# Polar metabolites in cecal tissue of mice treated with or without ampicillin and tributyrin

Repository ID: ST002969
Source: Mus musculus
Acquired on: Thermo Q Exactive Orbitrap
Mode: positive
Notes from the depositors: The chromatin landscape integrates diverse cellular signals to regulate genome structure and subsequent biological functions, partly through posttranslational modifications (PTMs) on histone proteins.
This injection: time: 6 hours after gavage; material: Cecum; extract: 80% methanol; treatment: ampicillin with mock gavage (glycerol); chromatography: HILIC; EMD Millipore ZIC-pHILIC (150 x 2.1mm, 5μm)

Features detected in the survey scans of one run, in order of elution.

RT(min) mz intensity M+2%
12.46 99.055 1.3e5 -
12.46 260.124 6.2e4 -
12.46 179.109 5.9e4 -
12.46 139.087 4.9e4 -
12.46 415.234 4.6e4 -
12.46 208.118 4.4e4 -
12.50 74.096 3.9e5 -
12.50 182.092 3.4e5 -
12.50 72.987 2.4e5 -
12.50 58.065 2.2e5 -
12.50 216.098 2.0e5 -
12.50 213.063 1.9e5 -
12.50 112.076 1.6e5 -
12.50 197.089 1.5e5 -
12.50 154.050 1.1e5 -
12.50 241.155 1.1e5 -
12.50 188.128 9.5e4 -
12.50 62.982 7.6e4 -
12.50 172.072 7.4e4 -
12.50 129.102 6.3e4 -
12.50 194.048 4.4e4 -
12.50 174.095 4.3e4 -
12.53 175.071 2.0e5 -
12.53 158.045 1.1e5 -
12.53 89.060 6.3e4 -
12.56 173.092 3.4e5 -
12.56 189.123 2.7e5 -
12.56 194.102 2.4e5 -
12.56 127.086 8.6e4 -
12.56 92.070 7.2e4 -
12.56 157.097 6.0e4 -
12.56 109.076 4.5e4 -
12.56 186.149 4.2e4 -
12.57 467.250 1.9e5 4
12.59 276.196 3.5e5 -
12.59 144.927 1.8e5 -
12.59 124.087 1.2e5 -
12.59 252.144 1.2e5 -
12.59 226.180 8.7e4 -
12.59 202.107 5.3e4 -
